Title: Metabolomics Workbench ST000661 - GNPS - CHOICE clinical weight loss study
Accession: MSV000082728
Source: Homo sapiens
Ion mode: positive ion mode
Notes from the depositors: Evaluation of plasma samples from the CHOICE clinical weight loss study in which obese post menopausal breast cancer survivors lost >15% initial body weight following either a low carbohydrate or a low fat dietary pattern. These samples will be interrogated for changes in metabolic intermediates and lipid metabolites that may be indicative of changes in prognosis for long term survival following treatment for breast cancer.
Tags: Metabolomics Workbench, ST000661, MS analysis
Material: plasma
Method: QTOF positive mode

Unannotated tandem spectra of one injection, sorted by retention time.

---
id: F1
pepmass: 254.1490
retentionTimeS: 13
mz: [59.064, 60.067, 85.041, 116.969, 117.972, 127.088, 195.036, 196.039, 212.104, 254.152]
i: [38, 21, 7, 93, 37, 8, 75, 100, 7, 25]

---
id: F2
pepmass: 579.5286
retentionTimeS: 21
mz: [338.114, 341.114, 342.117, 412.150, 428.164, 443.170, 461.181, 543.186, 561.198, 579.534]
i: [14, 34, 43, 22, 35, 33, 100, 15, 63, 25]

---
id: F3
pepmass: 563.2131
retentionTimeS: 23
mz: [287.066, 417.205, 443.177, 444.180, 445.185, 481.084, 503.073, 503.193, 545.197, 563.215]
i: [63, 17, 12, 36, 70, 36, 17, 70, 39, 100]

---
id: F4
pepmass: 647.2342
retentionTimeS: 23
mz: [275.064, 291.039, 303.038, 307.014, 315.138, 319.015, 467.048, 483.023, 629.226, 647.235]
i: [15, 16, 49, 17, 15, 97, 21, 49, 43, 100]

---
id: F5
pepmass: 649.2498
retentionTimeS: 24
mz: [291.039, 299.139, 301.121, 303.038, 307.014, 321.013, 359.126, 485.059, 567.109, 649.253]
i: [15, 32, 17, 12, 32, 27, 12, 16, 11, 100]

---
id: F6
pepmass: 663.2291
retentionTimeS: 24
mz: [291.039, 303.044, 307.013, 319.012, 445.184, 482.920, 483.021, 498.992, 563.219, 663.222]
i: [15, 17, 34, 100, 25, 15, 40, 30, 13, 16]

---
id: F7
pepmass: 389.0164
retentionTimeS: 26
mz: [291.040, 307.014, 389.017]
i: [12, 100, 17]

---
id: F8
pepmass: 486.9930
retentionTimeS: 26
mz: [136.940, 291.041, 307.013, 388.961, 389.018, 404.986, 486.994]
i: [2, 3, 100, 1, 12, 3, 23]

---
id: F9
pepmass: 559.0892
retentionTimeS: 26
mz: [291.040, 307.014, 318.946, 319.015, 362.897, 378.902, 394.895, 461.084, 499.151, 559.091]
i: [16, 100, 2, 3, 1, 1, 1, 2, 1, 91]

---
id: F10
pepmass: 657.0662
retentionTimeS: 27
mz: [291.040, 307.014, 319.015, 378.924, 394.904, 558.851, 558.911, 559.089, 575.067, 657.067]
i: [6, 100, 2, 3, 2, 2, 2, 42, 12, 84]

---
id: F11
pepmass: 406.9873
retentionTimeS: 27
mz: [94.933, 176.875, 307.015, 308.015, 308.029, 308.854, 309.012, 362.977, 406.989]
i: [4, 10, 42, 1, 2, 2, 100, 8, 16]

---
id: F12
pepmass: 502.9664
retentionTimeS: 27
mz: [136.941, 306.054, 307.014, 309.015, 358.858, 404.991, 502.971]
i: [1, 2, 100, 3, 1, 26, 20]

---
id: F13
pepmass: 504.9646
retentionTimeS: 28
mz: [94.931, 176.878, 307.015, 308.015, 309.012, 362.982, 404.993, 406.997, 460.958, 504.966]
i: [7, 11, 100, 5, 71, 27, 27, 29, 41, 42]

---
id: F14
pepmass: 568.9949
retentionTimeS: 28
mz: [176.875, 291.038, 307.013, 373.047, 389.018, 404.991, 470.807, 471.019, 486.999, 569.000]
i: [9, 6, 100, 4, 14, 8, 6, 31, 14, 36]

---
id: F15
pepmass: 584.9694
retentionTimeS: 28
mz: [291.040, 297.125, 299.142, 307.013, 389.012, 404.986, 405.001, 486.994, 502.963, 584.968]
i: [5, 4, 4, 100, 16, 9, 5, 68, 20, 32]

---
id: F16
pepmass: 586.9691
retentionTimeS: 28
mz: [176.877, 307.014, 309.015, 319.012, 406.994, 407.025, 444.984, 488.993, 504.948, 526.920]
i: [41, 100, 39, 61, 24, 14, 36, 44, 13, 26]

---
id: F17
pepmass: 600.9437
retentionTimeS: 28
mz: [176.873, 178.881, 307.017, 404.979, 405.025, 502.975, 502.995]
i: [16, 3, 100, 56, 14, 84, 11]

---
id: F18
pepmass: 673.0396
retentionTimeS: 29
mz: [136.973, 160.911, 176.874, 176.885, 307.013, 307.037, 442.960, 547.038, 575.062, 673.035]
i: [3, 4, 4, 4, 100, 14, 5, 10, 94, 98]

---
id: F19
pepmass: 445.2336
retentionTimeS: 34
mz: [59.064, 195.037, 251.105, 257.094, 360.226, 384.979, 427.036, 445.232]
i: [36, 6, 1, 1, 3, 7, 4, 100]

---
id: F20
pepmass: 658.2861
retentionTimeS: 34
mz: [295.109, 297.123, 389.976, 462.200, 462.224, 464.207, 480.206, 581.241, 622.223, 658.285]
i: [15, 10, 12, 70, 29, 32, 35, 87, 100, 48]

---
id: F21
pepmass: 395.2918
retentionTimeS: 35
mz: [210.131, 293.205, 294.206, 295.192, 303.189, 304.194, 377.079, 377.261, 378.266, 395.293]
i: [1, 1, 2, 2, 2, 3, 1, 11, 100, 10]

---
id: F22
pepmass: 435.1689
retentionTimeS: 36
mz: [59.065, 117.012, 147.023, 165.033, 183.042, 229.002, 376.259, 379.101, 379.113, 435.171]
i: [5, 10, 7, 20, 28, 62, 45, 10, 7, 100]

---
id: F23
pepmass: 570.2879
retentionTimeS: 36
mz: [116.969, 134.979, 152.989, 195.036, 376.259, 570.289]
i: [14, 2, 1, 100, 2, 63]

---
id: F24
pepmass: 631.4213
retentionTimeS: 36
mz: [152.061, 165.071, 167.086, 195.038, 256.170, 631.419]
i: [3, 3, 100, 2, 89, 42]

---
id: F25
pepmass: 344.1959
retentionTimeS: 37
mz: [59.064, 85.031, 143.046, 201.054, 242.976, 285.210, 286.144, 300.029, 327.076, 344.198]
i: [100, 9, 3, 37, 3, 9, 61, 4, 9, 69]

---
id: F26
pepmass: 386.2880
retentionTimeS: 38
mz: [101.076, 145.049, 210.136, 275.189, 286.140, 287.145, 303.191, 323.205, 345.207, 386.282]
i: [14, 12, 20, 13, 29, 38, 14, 14, 15, 100]

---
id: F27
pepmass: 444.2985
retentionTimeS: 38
mz: [152.075, 253.975, 292.223, 346.019, 359.230, 376.262, 384.113, 444.305]
i: [5, 2, 11, 9, 2, 29, 100, 16]

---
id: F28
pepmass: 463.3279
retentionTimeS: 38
mz: [88.078, 116.969, 191.102, 191.110, 195.035, 359.217, 376.256, 403.175, 445.000, 463.330]
i: [15, 3, 4, 6, 7, 3, 96, 11, 3, 100]

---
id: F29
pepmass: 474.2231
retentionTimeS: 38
mz: [59.079, 311.961, 414.207, 414.236, 432.214, 433.144, 474.230]
i: [3, 4, 100, 5, 3, 8, 72]

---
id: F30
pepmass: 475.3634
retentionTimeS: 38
mz: [100.113, 293.202, 302.192, 329.146, 376.261, 414.959, 415.213, 434.183, 457.080, 475.366]
i: [11, 2, 5, 2, 82, 4, 25, 3, 3, 100]

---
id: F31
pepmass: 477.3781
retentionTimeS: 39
mz: [101.074, 101.108, 102.129, 148.077, 195.039, 286.138, 376.261, 378.266, 459.319, 477.376]
i: [5, 3, 34, 3, 4, 1, 36, 6, 12, 100]

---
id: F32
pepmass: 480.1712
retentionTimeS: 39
mz: [116.969, 134.979, 152.991, 195.036, 201.052, 286.143, 323.951, 480.171]
i: [19, 3, 1, 100, 6, 21, 1, 7]

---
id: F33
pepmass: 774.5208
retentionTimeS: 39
mz: [397.993, 398.242, 399.198, 399.246]
i: [1, 99, 1, 100]

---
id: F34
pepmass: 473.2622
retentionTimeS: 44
mz: [59.064, 140.987, 195.037, 201.048, 237.081, 279.090, 390.969, 412.960, 432.173, 473.265]
i: [29, 1, 20, 2, 1, 8, 5, 1, 5, 100]

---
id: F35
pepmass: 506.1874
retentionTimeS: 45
mz: [112.076, 116.967, 195.035, 227.070, 312.159, 361.053, 383.965, 405.946, 445.979, 506.181]
i: [2, 18, 100, 6, 16, 2, 9, 2, 3, 10]

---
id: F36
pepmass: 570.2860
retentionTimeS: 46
mz: [116.969, 134.980, 152.989, 195.036, 376.262, 570.287]
i: [13, 3, 2, 100, 2, 77]

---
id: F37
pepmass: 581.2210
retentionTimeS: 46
mz: [116.968, 134.978, 152.989, 195.036, 253.099, 295.109, 463.213, 522.224, 537.244, 581.227]
i: [13, 2, 1, 100, 3, 4, 2, 1, 2, 67]

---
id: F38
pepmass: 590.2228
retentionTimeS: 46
mz: [181.025, 201.043, 313.122, 341.128, 369.179, 488.120, 534.164, 544.188, 588.344, 590.229]
i: [3, 2, 7, 2, 13, 4, 21, 5, 2, 100]

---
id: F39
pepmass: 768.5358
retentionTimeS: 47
mz: [376.259, 392.253, 393.256, 393.285, 393.317, 751.490, 751.512, 768.539]
i: [100, 3, 1, 50, 3, 1, 8, 28]

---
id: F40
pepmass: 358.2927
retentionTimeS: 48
mz: [85.031, 98.977, 197.191, 256.964, 274.976, 299.221, 305.245, 323.258, 341.094, 358.296]
i: [11, 4, 3, 37, 3, 7, 4, 3, 11, 100]

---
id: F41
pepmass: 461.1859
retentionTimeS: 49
mz: [195.035, 273.033, 295.992, 301.002, 349.063, 383.976, 400.969, 405.125, 443.999, 461.185]
i: [7, 4, 3, 3, 9, 6, 3, 68, 3, 100]

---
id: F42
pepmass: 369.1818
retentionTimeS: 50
mz: [55.056, 83.053, 83.061, 129.063, 175.016, 227.050, 257.057, 283.111, 313.121, 369.182]
i: [3, 10, 2, 6, 11, 2, 15, 3, 100, 72]

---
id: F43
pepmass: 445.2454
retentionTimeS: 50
mz: [59.062, 59.068, 59.075, 116.969, 147.068, 195.032, 385.222, 427.024, 445.242]
i: [13, 6, 12, 4, 3, 7, 2, 8, 100]

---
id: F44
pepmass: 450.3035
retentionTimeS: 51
mz: [195.037, 337.026, 338.033, 393.094, 394.088, 409.174, 409.199, 432.881, 433.159, 450.298]
i: [14, 39, 21, 60, 69, 100, 19, 20, 12, 79]

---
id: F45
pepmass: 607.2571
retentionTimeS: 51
mz: [181.028, 313.119, 369.186, 371.047, 534.164, 544.192, 589.028, 590.226, 590.274, 607.265]
i: [3, 5, 8, 4, 17, 5, 2, 100, 7, 12]

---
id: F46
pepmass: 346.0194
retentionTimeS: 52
mz: [99.092, 115.125, 196.040, 212.037, 240.031, 258.027, 284.016, 284.028, 302.027, 346.018]
i: [7, 8, 6, 7, 6, 11, 8, 9, 37, 100]

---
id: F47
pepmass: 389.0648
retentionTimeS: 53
mz: [114.952, 116.969, 134.980, 152.990, 195.037, 329.006, 371.053, 389.063]
i: [1, 37, 5, 2, 100, 2, 17, 5]

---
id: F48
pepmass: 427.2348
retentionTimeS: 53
mz: [59.061, 59.065, 59.071, 217.098, 232.995, 427.231]
i: [12, 12, 2, 11, 8, 100]

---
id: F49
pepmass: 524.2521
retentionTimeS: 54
mz: [275.069, 313.133, 331.133, 377.090, 387.193, 395.101, 433.155, 451.164, 507.224, 524.253]
i: [2, 2, 16, 5, 9, 18, 10, 100, 6, 6]

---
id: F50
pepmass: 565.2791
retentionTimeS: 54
mz: [59.065, 116.968, 195.037, 268.951, 310.995, 329.007, 353.045, 371.054, 509.213, 565.277]
i: [4, 4, 23, 4, 5, 14, 4, 100, 6, 37]

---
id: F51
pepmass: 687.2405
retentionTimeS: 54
mz: [116.970, 152.992, 195.036, 387.187, 493.217, 687.242]
i: [2, 1, 63, 1, 6, 100]

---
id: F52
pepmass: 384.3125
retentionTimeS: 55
mz: [85.033, 125.098, 247.078, 265.090, 293.083, 331.266, 346.019, 349.274, 367.283, 384.309]
i: [10, 11, 24, 20, 19, 81, 32, 62, 12, 100]

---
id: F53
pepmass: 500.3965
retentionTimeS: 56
mz: [223.161, 355.106, 399.103, 428.000, 429.336, 483.146]
i: [60, 38, 100, 55, 41, 15]

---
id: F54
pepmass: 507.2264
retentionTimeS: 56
mz: [116.968, 275.077, 331.140, 377.095, 383.980, 387.062, 387.191, 395.098, 405.949, 451.169]
i: [8, 6, 26, 28, 14, 14, 9, 42, 10, 100]

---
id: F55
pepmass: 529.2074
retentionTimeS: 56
mz: [364.011, 409.179, 473.143, 529.210]
i: [2, 21, 100, 41]

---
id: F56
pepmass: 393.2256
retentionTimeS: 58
mz: [149.024, 163.113, 195.037, 261.152, 275.179, 292.204, 302.186, 337.021, 375.047, 376.257]
i: [32, 3, 3, 5, 4, 6, 12, 4, 3, 100]

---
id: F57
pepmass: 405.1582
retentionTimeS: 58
mz: [55.058, 116.965, 119.031, 119.038, 175.018, 195.034, 231.084, 293.035, 349.096, 405.158]
i: [2, 7, 3, 2, 16, 27, 3, 31, 100, 76]

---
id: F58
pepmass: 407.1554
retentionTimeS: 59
mz: [116.969, 175.015, 175.024, 195.040, 293.030, 294.043, 295.032, 351.091, 407.159]
i: [5, 30, 5, 7, 10, 5, 36, 100, 45]

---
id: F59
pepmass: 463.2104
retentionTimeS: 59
mz: [59.065, 195.033, 342.011, 403.988, 409.317, 463.211]
i: [49, 33, 15, 16, 4, 100]

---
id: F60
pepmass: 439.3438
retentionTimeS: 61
mz: [59.063, 195.033, 195.039, 303.234, 338.198, 375.331, 385.325, 403.318, 421.323, 439.346]
i: [4, 41, 15, 28, 10, 42, 53, 22, 77, 100]
